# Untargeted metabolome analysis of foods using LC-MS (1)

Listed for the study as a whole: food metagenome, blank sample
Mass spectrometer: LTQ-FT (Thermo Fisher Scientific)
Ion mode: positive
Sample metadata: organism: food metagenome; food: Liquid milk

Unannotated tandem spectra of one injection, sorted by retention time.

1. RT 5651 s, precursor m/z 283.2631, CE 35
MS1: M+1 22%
[
100.9564[20.7%]
107.1224[11.0%]
126.9879[11.6%]
134.8530[13.3%]
149.0637[42.2%]
163.1149[6.1%]
165.1702[11.2%]
178.9014[9.5%]
181.2109[26.3%]
213.0450[5.8%]
225.0974[40.0%]
239.2498[8.3%]
247.2846[50.8%]
265.1478[100.0%]
]

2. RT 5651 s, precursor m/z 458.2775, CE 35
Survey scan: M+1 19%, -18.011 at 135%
[
133.0783[39.8%]
136.1247[24.6%]
143.0232[22.4%]
185.0711[18.4%]
311.3303[16.7%]
327.3647[16.1%]
360.2145[14.9%]
364.9951[15.5%]
388.2481[23.6%]
411.7361[13.5%]
412.4892[43.6%]
434.6753[23.7%]
440.0161[100.0%]
441.2216[88.9%]
]

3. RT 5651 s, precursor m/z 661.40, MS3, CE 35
[
209.2198[15.5%]
235.2442[41.9%]
254.9951[32.7%]
291.2847[100.0%]
309.0743[71.8%]
315.2972[16.8%]
323.1189[24.0%]
335.2311[95.0%]
485.7309[17.7%]
491.2454[61.6%]
535.1589[31.2%]
555.1666[14.6%]
573.3049[50.4%]
617.4568[38.2%]
]

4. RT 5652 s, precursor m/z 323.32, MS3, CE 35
[
155.1517[43.5%]
161.2334[25.4%]
183.1254[50.8%]
247.5187[22.1%]
261.5675[7.8%]
303.4804[26.2%]
305.1407[100.0%]
]

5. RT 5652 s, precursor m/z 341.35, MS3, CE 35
[
120.7754[100.0%]
158.6569[27.2%]
160.1008[25.8%]
233.2848[35.6%]
247.3956[57.1%]
256.9223[15.4%]
]

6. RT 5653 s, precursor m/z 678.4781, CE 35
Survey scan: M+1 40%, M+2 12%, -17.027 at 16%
[
308.9244[2.9%]
335.1556[2.4%]
352.9714[2.4%]
535.4271[4.6%]
573.2869[6.7%]
617.3283[3.5%]
660.8054[5.7%]
661.4468[100.0%]
]

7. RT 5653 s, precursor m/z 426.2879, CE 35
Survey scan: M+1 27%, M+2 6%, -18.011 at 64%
[
175.1420[9.1%]
179.0317[6.3%]
266.8959[9.7%]
280.9315[6.5%]
299.1396[12.9%]
339.2125[8.9%]
341.3217[6.2%]
357.2946[6.8%]
358.1270[9.3%]
377.1339[12.7%]
385.2587[7.1%]
390.9117[15.6%]
408.1747[100.0%]
409.3497[5.4%]
]

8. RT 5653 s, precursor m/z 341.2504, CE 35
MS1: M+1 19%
[
98.9201[3.6%]
110.8510[2.8%]
147.0556[7.3%]
149.1703[3.3%]
150.9107[4.0%]
169.1663[4.7%]
211.0372[2.8%]
231.0329[4.4%]
247.1674[12.8%]
295.1653[2.8%]
299.2354[2.6%]
306.0577[3.1%]
323.3852[100.0%]
324.1537[5.1%]
]

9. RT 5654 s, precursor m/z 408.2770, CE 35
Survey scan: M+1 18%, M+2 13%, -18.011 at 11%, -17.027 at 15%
[
159.0402[12.6%]
265.2979[24.1%]
304.2023[18.1%]
336.8216[42.2%]
341.3794[32.8%]
359.2215[50.3%]
390.2929[100.0%]
]

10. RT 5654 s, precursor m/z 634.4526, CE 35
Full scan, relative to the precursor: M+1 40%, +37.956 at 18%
[
209.1360[3.2%]
242.8145[4.9%]
280.2454[3.1%]
291.1578[5.4%]
335.1131[3.0%]
336.0050[3.2%]
491.4246[2.7%]
492.3389[2.3%]
530.3632[2.9%]
574.4560[3.4%]
617.6784[32.4%]
618.3751[100.0%]
]

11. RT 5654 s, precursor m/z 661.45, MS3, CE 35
[
217.0936[4.1%]
265.1391[8.8%]
291.2657[100.0%]
305.2408[14.6%]
317.2999[17.3%]
343.4680[10.9%]
367.0912[21.7%]
411.3573[15.5%]
422.6508[3.6%]
535.6457[11.0%]
573.5173[9.9%]
617.3824[17.9%]
]

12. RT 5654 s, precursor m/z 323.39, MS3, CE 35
[
124.9850[13.5%]
135.1408[12.6%]
151.0926[14.5%]
155.0246[35.9%]
159.0510[67.8%]
169.2244[16.3%]
170.9628[15.6%]
182.9525[53.1%]
197.0421[58.3%]
220.8291[27.9%]
287.6027[16.8%]
295.3765[23.8%]
305.1376[23.5%]
308.9305[100.0%]
]

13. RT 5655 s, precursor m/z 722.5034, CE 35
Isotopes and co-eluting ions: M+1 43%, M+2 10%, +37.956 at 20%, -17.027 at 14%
[
235.0222[2.1%]
255.1005[3.3%]
279.3067[3.0%]
291.2828[4.2%]
327.1339[2.5%]
424.9965[2.6%]
441.1590[2.7%]
467.2850[2.3%]
513.2330[2.8%]
642.5520[3.2%]
675.7401[4.0%]
678.3891[2.1%]
704.3532[3.6%]
705.3394[100.0%]
]

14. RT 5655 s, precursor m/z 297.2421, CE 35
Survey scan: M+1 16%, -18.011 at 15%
[
138.9868[2.5%]
152.9189[4.5%]
196.9430[5.1%]
209.2002[2.3%]
221.2517[3.2%]
239.1421[10.1%]
261.2691[2.6%]
279.1338[100.0%]
]

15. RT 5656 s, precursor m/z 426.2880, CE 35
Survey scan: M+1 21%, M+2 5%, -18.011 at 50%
[
129.1509[21.8%]
169.0677[10.9%]
195.1323[19.3%]
240.0048[12.9%]
257.2184[9.6%]
263.1879[13.2%]
322.7198[14.5%]
339.2430[34.0%]
355.1399[8.4%]
390.0149[12.4%]
391.1783[16.3%]
407.8443[100.0%]
408.4760[20.8%]
409.3158[17.9%]
]

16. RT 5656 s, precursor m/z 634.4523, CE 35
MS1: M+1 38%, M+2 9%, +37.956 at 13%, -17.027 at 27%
[
184.2243[3.9%]
254.1085[3.1%]
292.1743[11.0%]
387.3413[3.7%]
486.3601[2.1%]
617.2931[3.1%]
618.3801[100.0%]
]

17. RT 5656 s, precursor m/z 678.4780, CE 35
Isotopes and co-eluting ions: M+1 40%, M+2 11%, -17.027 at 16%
[
368.8939[4.1%]
376.4172[4.9%]
467.7944[3.9%]
515.3787[4.2%]
559.0958[8.1%]
617.9080[2.6%]
641.9211[3.6%]
643.9409[3.5%]
662.3961[50.2%]
663.4766[100.0%]
]

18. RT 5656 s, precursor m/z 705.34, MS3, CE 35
[
208.7181[46.7%]
247.3303[22.1%]
291.2220[50.3%]
305.1302[25.3%]
309.0115[15.8%]
387.1844[86.1%]
491.2897[27.8%]
617.5289[100.0%]
]

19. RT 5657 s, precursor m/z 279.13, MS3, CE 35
[
96.9274[24.9%]
119.1368[8.9%]
136.9984[20.8%]
147.2082[13.9%]
158.9613[28.7%]
163.3568[24.4%]
168.9451[8.0%]
187.0926[5.3%]
196.9161[8.5%]
203.0598[26.6%]
221.2039[100.0%]
235.0862[9.5%]
237.2969[23.9%]
243.1977[11.7%]
]

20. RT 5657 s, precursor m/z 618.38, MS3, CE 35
[
221.7457[39.3%]
253.1738[69.4%]
291.2869[100.0%]
335.2737[83.6%]
]

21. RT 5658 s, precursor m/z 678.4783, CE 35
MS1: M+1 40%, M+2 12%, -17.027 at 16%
[
291.1580[2.5%]
292.3292[2.5%]
318.0997[2.8%]
530.5573[2.4%]
535.4778[4.3%]
556.0687[2.6%]
573.4441[4.6%]
574.3951[2.3%]
618.4577[2.3%]
661.4235[22.6%]
662.3620[100.0%]
]

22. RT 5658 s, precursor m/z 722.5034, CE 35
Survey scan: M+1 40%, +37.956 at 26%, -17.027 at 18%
[
291.2905[8.3%]
309.1729[3.8%]
579.1890[2.2%]
661.2388[8.0%]
687.2606[2.9%]
705.2562[100.0%]
]

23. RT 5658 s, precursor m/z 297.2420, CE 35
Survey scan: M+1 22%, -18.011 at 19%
[
139.1088[2.6%]
153.0846[5.7%]
197.2086[5.5%]
239.2090[5.9%]
279.1786[100.0%]
]

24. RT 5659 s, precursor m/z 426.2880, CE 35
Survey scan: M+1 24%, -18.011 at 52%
[
135.0066[40.2%]
147.1315[100.0%]
223.2489[66.1%]
231.1703[25.7%]
328.3909[26.3%]
405.8658[36.5%]
408.1264[32.1%]
]

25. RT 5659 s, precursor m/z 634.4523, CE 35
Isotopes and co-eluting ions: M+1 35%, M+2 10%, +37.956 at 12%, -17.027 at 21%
[
265.2825[2.2%]
300.1353[3.3%]
335.2975[3.3%]
336.2363[2.2%]
353.3887[2.8%]
412.3730[3.3%]
424.9357[2.3%]
491.7575[6.5%]
530.3223[2.9%]
535.3384[3.7%]
551.8068[3.7%]
617.3395[5.5%]
618.3422[100.0%]
]

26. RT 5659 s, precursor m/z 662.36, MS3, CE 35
[
256.2935[18.5%]
265.3303[21.4%]
280.5374[26.4%]
299.2231[54.7%]
327.4797[98.2%]
344.3862[55.2%]
353.0555[25.6%]
367.1840[36.4%]
398.2810[49.3%]
447.2371[20.9%]
485.4116[16.2%]
574.4544[100.0%]
618.3759[44.6%]
]

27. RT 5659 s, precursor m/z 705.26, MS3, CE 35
[
265.5396[29.2%]
289.3530[100.0%]
298.8796[59.6%]
403.2628[65.1%]
579.7183[21.8%]
617.5668[40.2%]
660.9196[63.2%]
]

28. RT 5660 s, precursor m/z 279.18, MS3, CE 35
[
94.9311[13.1%]
135.2009[18.3%]
137.2230[29.5%]
147.1394[12.7%]
154.9105[15.7%]
169.0740[16.4%]
183.0530[31.9%]
203.2337[44.1%]
219.4269[19.7%]
221.1948[98.7%]
235.0452[20.1%]
237.2236[60.9%]
243.1047[17.3%]
261.3185[100.0%]
]

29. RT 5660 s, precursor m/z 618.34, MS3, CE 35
[
248.2949[22.6%]
264.7604[21.7%]
317.1287[52.1%]
433.2645[40.7%]
492.1207[100.0%]
]

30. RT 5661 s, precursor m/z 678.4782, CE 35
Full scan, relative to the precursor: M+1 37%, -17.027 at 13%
[
221.0713[4.6%]
254.8090[2.8%]
292.2743[6.2%]
335.9859[4.9%]
342.0538[3.6%]
348.8364[2.8%]
353.2510[4.2%]
406.2849[4.4%]
506.5432[5.2%]
535.1876[3.7%]
558.1171[7.8%]
661.3964[39.2%]
662.3222[100.0%]
676.8521[11.2%]
]

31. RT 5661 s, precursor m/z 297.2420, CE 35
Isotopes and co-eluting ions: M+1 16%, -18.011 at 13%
[
139.0477[6.4%]
197.1672[4.1%]
221.2268[2.8%]
237.2084[4.0%]
239.2037[12.3%]
279.1558[100.0%]
]

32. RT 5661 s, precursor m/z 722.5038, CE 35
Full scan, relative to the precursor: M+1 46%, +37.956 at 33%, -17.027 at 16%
[
247.1693[3.4%]
254.9014[9.4%]
282.9807[2.1%]
289.1844[5.6%]
335.2244[11.1%]
352.8646[4.5%]
396.8478[4.2%]
401.0203[5.5%]
573.4479[4.2%]
599.4360[2.3%]
639.9267[6.4%]
661.5392[3.6%]
672.1739[7.8%]
705.3727[100.0%]
]

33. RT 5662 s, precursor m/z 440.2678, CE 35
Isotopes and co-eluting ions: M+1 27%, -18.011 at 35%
[
145.0049[16.9%]
158.9129[34.1%]
177.2061[28.5%]
225.2501[39.4%]
247.1451[50.4%]
276.0229[31.5%]
328.1553[84.7%]
353.4251[100.0%]
386.8913[25.1%]
405.0006[86.6%]
406.1502[52.0%]
409.1193[14.5%]
422.0677[96.7%]
423.3331[30.6%]
]

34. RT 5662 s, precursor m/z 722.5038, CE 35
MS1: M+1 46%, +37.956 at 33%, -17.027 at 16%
[
219.0586[10.4%]
274.3390[6.6%]
305.1824[8.7%]
315.1984[5.3%]
362.0859[5.0%]
486.5625[11.8%]
535.1550[3.7%]
551.4084[9.4%]
560.8223[14.2%]
573.0305[4.8%]
664.2965[5.9%]
704.5742[9.0%]
705.1755[73.0%]
706.3677[100.0%]
]

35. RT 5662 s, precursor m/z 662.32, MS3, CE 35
[
192.7986[55.9%]
220.9693[31.5%]
263.1954[33.4%]
273.5404[24.1%]
291.3720[27.5%]
309.2551[56.6%]
335.3589[78.8%]
336.1445[100.0%]
343.5905[61.2%]
360.0620[47.8%]
380.0145[69.9%]
474.4039[25.1%]
536.1706[32.8%]
617.3550[58.2%]
]

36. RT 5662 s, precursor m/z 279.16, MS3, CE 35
[
97.0505[36.6%]
121.2331[29.1%]
123.0443[11.8%]
163.0091[14.9%]
164.9714[16.2%]
173.2934[46.9%]
182.9577[56.0%]
217.2065[15.2%]
221.1682[58.7%]
235.1854[12.7%]
237.0740[70.9%]
243.3526[81.2%]
249.0274[12.3%]
261.2976[100.0%]
]

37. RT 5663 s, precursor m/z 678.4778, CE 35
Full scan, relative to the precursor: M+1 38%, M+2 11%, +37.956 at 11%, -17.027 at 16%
[
265.1699[2.4%]
273.0897[3.1%]
291.2715[6.5%]
335.0758[5.8%]
353.1493[2.4%]
397.2988[3.2%]
441.3201[6.9%]
535.4149[6.7%]
536.4990[2.8%]
574.1353[5.6%]
643.7513[4.3%]
661.5928[42.2%]
662.4394[100.0%]
]

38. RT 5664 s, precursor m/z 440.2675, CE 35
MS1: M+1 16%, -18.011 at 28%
[
146.9512[14.1%]
201.0373[22.5%]
218.9707[11.3%]
277.1759[7.0%]
280.8935[6.3%]
327.7424[7.0%]
353.0892[21.7%]
356.6956[9.2%]
366.4141[25.3%]
387.0378[10.9%]
405.1456[9.4%]
422.2386[100.0%]
423.2838[37.8%]
430.7304[8.4%]
]

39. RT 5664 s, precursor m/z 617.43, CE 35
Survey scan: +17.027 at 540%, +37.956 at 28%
[
220.9549[33.2%]
247.2007[38.9%]
317.3173[25.9%]
339.7320[47.8%]
379.1053[18.8%]
392.9549[100.0%]
405.2273[33.6%]
437.0706[27.2%]
519.4891[25.5%]
529.4564[39.7%]
550.2873[24.5%]
563.3472[24.9%]
564.6855[21.0%]
599.2994[74.4%]
]

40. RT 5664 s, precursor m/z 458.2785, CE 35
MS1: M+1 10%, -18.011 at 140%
[
207.2195[16.8%]
207.8337[15.9%]
237.1623[23.7%]
238.8060[13.5%]
261.7174[14.2%]
281.3124[26.6%]
310.9350[20.7%]
349.3845[24.6%]
366.3366[14.5%]
387.7149[17.5%]
409.0213[22.3%]
439.4017[100.0%]
440.3839[76.7%]
441.3871[20.2%]
]

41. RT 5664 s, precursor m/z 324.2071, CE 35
[
212.0832[3.4%]
268.1769[100.0%]
]

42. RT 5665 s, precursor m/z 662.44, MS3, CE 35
[
247.2007[100.0%]
290.9484[51.9%]
292.5330[60.6%]
309.1414[41.6%]
368.4534[18.2%]
425.7531[70.1%]
573.6718[24.3%]
618.5095[22.0%]
]

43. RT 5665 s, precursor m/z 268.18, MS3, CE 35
[
212.0761[100.0%]
252.1500[2.7%]
]

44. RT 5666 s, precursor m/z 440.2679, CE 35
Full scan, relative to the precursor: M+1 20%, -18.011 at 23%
[
147.1648[15.6%]
162.9587[20.8%]
171.1408[23.7%]
203.2411[11.3%]
221.0636[11.8%]
228.2690[20.4%]
230.1769[15.3%]
318.1822[18.1%]
339.2893[16.9%]
350.3264[11.2%]
357.0405[25.4%]
405.1414[24.8%]
422.2896[100.0%]
423.4129[15.3%]
]

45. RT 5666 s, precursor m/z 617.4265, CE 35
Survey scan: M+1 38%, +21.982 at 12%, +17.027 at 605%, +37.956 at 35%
[
172.9954[17.8%]
234.8971[16.2%]
252.9888[17.4%]
291.1082[100.0%]
309.2391[16.1%]
334.1653[7.2%]
335.3049[40.9%]
353.0387[8.5%]
378.4083[19.1%]
424.4561[11.5%]
461.1785[7.7%]
478.5443[8.0%]
491.1183[27.3%]
529.2006[28.2%]
]

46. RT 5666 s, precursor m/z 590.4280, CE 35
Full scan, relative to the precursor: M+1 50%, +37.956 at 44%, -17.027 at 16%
[
447.2778[7.7%]
467.2120[2.7%]
529.3770[2.6%]
573.3322[100.0%]
]

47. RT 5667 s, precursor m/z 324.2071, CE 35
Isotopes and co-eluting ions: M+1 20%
[
212.0546[2.2%]
268.2149[100.0%]
306.2714[2.1%]
]

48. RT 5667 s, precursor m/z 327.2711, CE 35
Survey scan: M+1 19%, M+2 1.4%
[
130.0129[3.8%]
144.1797[3.7%]
153.0547[4.1%]
183.1343[3.7%]
186.0031[9.2%]
215.0377[8.7%]
247.1852[4.9%]
250.3003[10.7%]
254.1326[5.3%]
268.0898[4.8%]
279.2033[44.6%]
297.0473[24.0%]
310.2525[100.0%]
310.9030[3.8%]
]

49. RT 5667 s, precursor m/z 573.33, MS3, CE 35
[
255.2405[64.2%]
291.3596[100.0%]
308.7130[9.7%]
315.1809[9.5%]
335.3947[44.8%]
447.4781[27.3%]
485.0577[25.3%]
]

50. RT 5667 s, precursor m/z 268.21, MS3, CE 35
[
148.1063[2.3%]
212.1214[100.0%]
251.9670[4.9%]
]

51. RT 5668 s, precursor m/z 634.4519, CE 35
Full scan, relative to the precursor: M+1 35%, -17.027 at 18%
[
291.2022[3.7%]
335.2025[3.9%]
573.3542[3.9%]
617.3517[100.0%]
]

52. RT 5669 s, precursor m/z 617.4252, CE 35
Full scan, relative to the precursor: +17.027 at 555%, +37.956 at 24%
[
220.9241[28.2%]
247.0719[30.6%]
265.0286[70.0%]
279.3013[43.9%]
291.1493[90.5%]
310.3605[46.6%]
335.0921[47.7%]
353.2267[26.7%]
458.4412[34.0%]
491.2234[51.5%]
529.4580[41.7%]
572.7944[52.5%]
587.2192[35.4%]
599.2626[100.0%]
]

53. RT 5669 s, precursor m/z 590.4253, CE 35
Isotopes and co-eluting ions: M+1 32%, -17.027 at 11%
[
306.3373[2.1%]
434.1462[4.9%]
443.3240[2.5%]
447.2449[2.7%]
529.1867[3.8%]
573.3231[100.0%]
]

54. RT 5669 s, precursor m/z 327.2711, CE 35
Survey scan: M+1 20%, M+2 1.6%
[
132.9525[3.7%]
184.1006[3.4%]
212.9946[6.0%]
214.1919[9.5%]
227.0756[8.5%]
234.0851[4.1%]
249.2476[8.8%]
250.2614[24.0%]
254.1386[4.7%]
279.0321[12.2%]
282.0950[3.8%]
292.2788[13.4%]
297.0568[22.0%]
310.1653[100.0%]
]

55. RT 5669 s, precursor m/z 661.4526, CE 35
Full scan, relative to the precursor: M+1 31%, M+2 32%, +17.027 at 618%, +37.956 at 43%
[
270.0548[34.8%]
343.8883[38.4%]
425.3290[63.9%]
617.1528[100.0%]
643.0231[17.4%]
]

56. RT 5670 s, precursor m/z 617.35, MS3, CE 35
[
176.9169[10.8%]
221.1601[22.7%]
235.2663[9.5%]
247.0723[10.7%]
265.3566[11.5%]
271.5392[16.8%]
273.1644[11.5%]
291.3005[100.0%]
308.8354[13.4%]
317.1518[12.2%]
335.0607[61.4%]
355.0135[10.0%]
491.1749[18.4%]
573.2067[16.5%]
]

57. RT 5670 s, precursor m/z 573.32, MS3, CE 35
[
177.2961[25.8%]
189.3336[13.5%]
209.1406[14.3%]
221.0325[16.7%]
235.1485[21.7%]
247.2005[61.4%]
273.0678[32.0%]
291.2991[14.1%]
335.1816[92.5%]
359.2200[42.4%]
447.5121[15.8%]
485.2798[100.0%]
493.2654[22.6%]
529.3952[23.2%]
]

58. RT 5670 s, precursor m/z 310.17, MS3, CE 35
[
143.1456[21.6%]
144.0683[18.2%]
154.9800[28.2%]
169.1708[21.7%]
174.1599[7.0%]
179.1112[26.4%]
214.2189[18.1%]
228.4278[13.9%]
264.1827[12.8%]
268.2388[13.1%]
281.2426[43.4%]
282.4115[42.7%]
292.2533[100.0%]
299.9953[12.6%]
]

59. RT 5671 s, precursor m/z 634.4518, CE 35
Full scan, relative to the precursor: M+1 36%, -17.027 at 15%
[
278.9982[2.9%]
291.3179[5.1%]
323.0291[2.0%]
335.1906[4.1%]
491.1586[5.5%]
529.3934[3.3%]
573.2321[5.2%]
617.3668[100.0%]
]

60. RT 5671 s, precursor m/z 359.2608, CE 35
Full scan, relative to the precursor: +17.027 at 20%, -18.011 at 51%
[
247.1892[3.8%]
251.2401[26.4%]
265.2986[13.6%]
271.1057[2.2%]
315.1655[2.9%]
323.3164[2.1%]
341.2578[100.0%]
]

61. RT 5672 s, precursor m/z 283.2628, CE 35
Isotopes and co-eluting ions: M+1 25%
[
96.8601[6.3%]
101.0263[6.9%]
108.9543[8.5%]
134.9917[6.6%]
154.8939[6.3%]
157.0505[9.8%]
163.2089[5.6%]
184.9845[11.9%]
191.0124[5.3%]
199.0586[8.7%]
209.0957[9.8%]
225.1009[14.9%]
247.1316[55.8%]
265.1242[100.0%]
]

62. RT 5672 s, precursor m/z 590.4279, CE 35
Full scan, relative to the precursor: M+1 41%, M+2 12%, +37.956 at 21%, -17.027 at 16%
[
291.2403[7.6%]
378.7679[2.6%]
447.0377[3.2%]
573.3376[100.0%]
]

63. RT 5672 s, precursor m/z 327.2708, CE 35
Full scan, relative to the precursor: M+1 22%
[
129.0817[3.3%]
142.1274[2.3%]
186.1122[2.8%]
213.8325[4.1%]
249.2556[5.4%]
250.2524[2.5%]
254.0496[2.9%]
279.1184[9.2%]
292.3652[3.0%]
297.1404[23.4%]
310.2986[100.0%]
]

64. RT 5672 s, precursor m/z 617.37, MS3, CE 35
[
172.8567[11.3%]
235.1447[18.1%]
247.3339[19.4%]
291.2729[100.0%]
299.3312[19.9%]
309.0737[10.1%]
317.2229[10.6%]
335.1652[24.6%]
367.1721[20.0%]
485.4106[18.9%]
491.2520[48.3%]
529.3122[24.6%]
573.3229[24.6%]
599.4239[19.5%]
]

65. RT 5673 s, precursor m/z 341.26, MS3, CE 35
[
107.1435[8.9%]
119.0674[7.8%]
121.1869[10.9%]
151.0127[15.1%]
159.0656[22.5%]
164.9034[13.0%]
173.1762[100.0%]
185.0793[19.8%]
200.9688[10.9%]
233.3929[99.5%]
247.2912[99.4%]
251.1620[96.9%]
299.0800[22.4%]
323.1707[45.6%]
]

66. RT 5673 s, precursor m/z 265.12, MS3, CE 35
[
109.1836[10.5%]
122.8591[11.6%]
134.2849[13.5%]
149.1250[26.6%]
163.0428[45.4%]
177.0289[19.7%]
247.3381[100.0%]
]

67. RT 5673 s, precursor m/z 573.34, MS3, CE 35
[
191.1934[8.1%]
231.7020[17.2%]
235.2600[30.9%]
247.2790[34.6%]
255.1673[10.2%]
291.2972[100.0%]
316.7543[7.0%]
323.2998[9.7%]
335.1578[30.2%]
359.3331[21.1%]
403.0558[10.7%]
447.2339[46.0%]
527.4631[21.7%]
529.1458[50.4%]
]

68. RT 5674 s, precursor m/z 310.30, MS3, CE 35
[
116.2432[13.5%]
128.9429[64.3%]
140.8002[10.8%]
143.1371[21.2%]
154.9856[14.9%]
155.9749[23.2%]
184.1962[21.3%]
196.1124[14.7%]
197.8578[22.0%]
208.1981[21.1%]
268.2664[89.5%]
280.1677[25.5%]
282.2828[80.0%]
292.2070[100.0%]
]

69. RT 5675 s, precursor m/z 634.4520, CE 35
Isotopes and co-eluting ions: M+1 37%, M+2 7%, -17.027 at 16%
[
264.9450[2.2%]
291.2360[4.0%]
397.7411[2.0%]
529.3533[2.6%]
617.2802[100.0%]
]

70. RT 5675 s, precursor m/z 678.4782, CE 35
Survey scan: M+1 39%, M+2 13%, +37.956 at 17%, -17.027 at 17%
[
291.2798[5.9%]
296.8674[2.7%]
335.1819[3.0%]
397.1127[3.1%]
535.0784[2.7%]
573.2529[3.2%]
661.2606[100.0%]
]

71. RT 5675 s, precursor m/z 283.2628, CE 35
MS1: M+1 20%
[
95.0687[3.0%]
121.0799[6.1%]
135.1267[4.9%]
140.9917[3.3%]
149.0749[11.6%]
171.1248[3.4%]
177.1793[3.0%]
185.0420[4.1%]
199.0342[5.1%]
213.1488[5.2%]
224.9617[9.5%]
227.0432[2.9%]
247.2121[28.7%]
265.2290[100.0%]
]

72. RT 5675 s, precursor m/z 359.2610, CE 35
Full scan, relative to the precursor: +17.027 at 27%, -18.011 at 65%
[
192.8808[2.1%]
221.8801[2.1%]
233.1195[3.9%]
247.2551[4.9%]
265.1977[14.6%]
269.2253[3.4%]
310.2803[2.4%]
323.3270[4.9%]
341.3832[100.0%]
]

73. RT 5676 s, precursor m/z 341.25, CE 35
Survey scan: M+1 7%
[
116.9929[4.3%]
122.9259[4.0%]
143.0182[3.5%]
149.0771[2.5%]
156.9372[2.5%]
159.0186[2.5%]
173.0474[8.7%]
189.2151[2.2%]
205.2070[6.9%]
211.1526[2.9%]
227.1429[3.8%]
240.8219[4.4%]
305.3072[5.8%]
323.3917[100.0%]
]

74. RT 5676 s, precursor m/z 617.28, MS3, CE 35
[
193.0560[52.3%]
218.9690[34.9%]
235.3787[76.5%]
247.2164[63.8%]
255.1738[29.7%]
273.3409[30.9%]
289.2239[45.2%]
291.2892[29.6%]
317.4028[100.0%]
335.3503[70.9%]
378.7272[27.5%]
385.2371[42.0%]
403.2909[57.3%]
598.6791[28.0%]
]

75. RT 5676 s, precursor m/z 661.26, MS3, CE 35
[
255.2453[34.1%]
291.2836[100.0%]
296.8905[21.2%]
353.4638[64.6%]
508.1610[35.6%]
555.4484[14.1%]
617.2897[45.1%]
]

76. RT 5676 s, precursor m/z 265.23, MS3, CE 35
[
145.0171[7.5%]
197.0099[5.0%]
247.2247[100.0%]
]

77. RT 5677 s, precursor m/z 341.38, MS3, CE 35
[
111.2494[12.7%]
120.9121[7.4%]
130.9809[9.2%]
148.7798[5.7%]
158.9528[23.7%]
187.2338[7.7%]
227.1096[5.7%]
228.9763[7.4%]
233.2131[100.0%]
235.4897[9.7%]
247.3260[20.0%]
251.3562[62.4%]
269.0956[6.3%]
323.3150[29.3%]
]

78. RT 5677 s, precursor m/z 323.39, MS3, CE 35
[
106.8600[40.4%]
132.9776[28.8%]
169.1343[100.0%]
198.9831[15.3%]
200.2184[54.4%]
209.2526[17.3%]
247.0234[39.3%]
277.1953[62.5%]
280.8658[40.4%]
305.2144[67.6%]
]

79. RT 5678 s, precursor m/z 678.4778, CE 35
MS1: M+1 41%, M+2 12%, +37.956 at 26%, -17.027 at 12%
[
235.0657[4.1%]
241.2553[7.9%]
309.2331[6.8%]
335.3011[5.9%]
397.2728[2.6%]
441.2028[3.4%]
469.1917[6.0%]
491.3995[13.9%]
529.2406[5.6%]
573.2170[10.3%]
617.3813[5.4%]
621.5942[6.5%]
659.4442[4.7%]
661.3251[100.0%]
]

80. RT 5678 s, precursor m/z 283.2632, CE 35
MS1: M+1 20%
[
100.9024[3.6%]
122.8959[4.0%]
135.0799[6.8%]
137.1388[9.5%]
153.0583[6.2%]
165.0133[4.0%]
184.9216[4.5%]
189.1268[3.7%]
199.0354[6.7%]
205.0817[4.9%]
206.8856[2.3%]
227.0466[5.0%]
247.2933[15.4%]
265.2810[100.0%]
]

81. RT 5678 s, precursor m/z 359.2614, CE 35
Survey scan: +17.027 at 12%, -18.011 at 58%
[
123.1418[3.9%]
151.1264[2.5%]
176.8313[3.2%]
247.1443[7.6%]
247.9185[2.5%]
251.3002[34.4%]
265.2477[4.5%]
341.2577[100.0%]
]

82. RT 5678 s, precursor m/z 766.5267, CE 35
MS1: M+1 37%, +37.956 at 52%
[
253.0832[5.7%]
273.1703[4.6%]
405.1495[2.2%]
425.4542[8.8%]
475.2863[23.9%]
502.5747[3.3%]
573.2713[11.8%]
578.3572[15.0%]
579.5646[9.2%]
591.1701[4.2%]
623.1625[2.7%]
664.5200[7.7%]
729.9225[3.8%]
749.3259[100.0%]
]

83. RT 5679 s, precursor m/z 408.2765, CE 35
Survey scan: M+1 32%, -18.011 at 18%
[
140.9966[18.6%]
263.1452[44.9%]
273.2866[9.2%]
322.9684[18.5%]
341.3078[13.4%]
355.2208[25.7%]
359.2830[27.0%]
364.1325[24.3%]
376.9434[50.3%]
390.3899[100.0%]
391.4257[93.8%]
]

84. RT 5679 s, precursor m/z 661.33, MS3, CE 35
[
267.2964[83.4%]
291.3464[54.8%]
323.0714[33.5%]
371.5419[100.0%]
491.2849[29.6%]
573.4412[44.1%]
643.2858[49.7%]
]

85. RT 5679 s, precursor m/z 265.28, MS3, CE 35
[
95.1042[3.8%]
98.9240[3.8%]
108.9815[3.4%]
129.1490[3.8%]
163.2052[4.7%]
169.1269[4.2%]
247.2908[100.0%]
]

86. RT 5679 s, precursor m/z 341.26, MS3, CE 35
[
130.9247[13.8%]
135.0271[13.9%]
149.0066[26.7%]
157.1407[21.1%]
159.1360[13.1%]
172.9667[24.7%]
231.1773[13.7%]
233.2615[100.0%]
247.3338[31.9%]
249.3160[8.0%]
251.2252[61.2%]
252.8422[9.3%]
257.1575[20.3%]
323.4168[31.1%]
]

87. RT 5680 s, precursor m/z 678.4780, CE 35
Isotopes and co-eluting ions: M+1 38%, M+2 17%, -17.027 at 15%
[
243.9457[4.1%]
263.0659[4.0%]
299.1575[4.4%]
317.2748[3.5%]
323.0496[5.2%]
326.3464[2.9%]
341.1545[5.1%]
394.2277[4.0%]
403.4266[5.0%]
535.2199[15.0%]
637.0217[3.4%]
642.4473[4.1%]
660.8353[23.7%]
661.4786[100.0%]
]

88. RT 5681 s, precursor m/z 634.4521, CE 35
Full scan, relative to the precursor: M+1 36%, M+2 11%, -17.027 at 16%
[
236.1688[3.0%]
245.2458[2.4%]
266.2590[3.6%]
292.3159[3.1%]
315.1985[11.0%]
335.2319[2.6%]
379.9160[3.3%]
491.6572[3.7%]
574.5838[8.1%]
607.4286[4.2%]
617.1840[16.9%]
618.3176[100.0%]
]

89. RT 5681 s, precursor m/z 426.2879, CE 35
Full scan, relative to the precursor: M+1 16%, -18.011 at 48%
[
164.9630[18.1%]
183.0821[16.5%]
239.1414[15.8%]
259.1375[19.3%]
265.1417[25.6%]
281.0954[34.5%]
352.4044[15.3%]
358.3039[27.3%]
366.3466[30.2%]
390.1616[21.8%]
391.2427[23.8%]
396.2772[25.1%]
407.9513[100.0%]
408.7718[20.4%]
]

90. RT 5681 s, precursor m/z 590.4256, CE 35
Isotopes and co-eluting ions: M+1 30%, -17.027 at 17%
[
233.8244[2.4%]
236.2771[2.5%]
254.0965[2.8%]
254.9495[3.9%]
256.2326[4.6%]
265.1966[7.9%]
315.3157[2.7%]
379.2570[3.4%]
448.4839[3.0%]
573.2827[70.6%]
574.3726[100.0%]
]

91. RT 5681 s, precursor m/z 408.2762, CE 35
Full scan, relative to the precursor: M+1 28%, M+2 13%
[
129.1185[18.8%]
133.0332[33.2%]
170.8638[41.8%]
185.9143[17.8%]
230.9876[22.0%]
239.2849[17.6%]
327.1183[18.8%]
337.3610[15.8%]
341.1741[47.5%]
343.4075[31.5%]
359.1977[59.8%]
367.1002[34.8%]
390.4447[100.0%]
391.2086[48.1%]
]
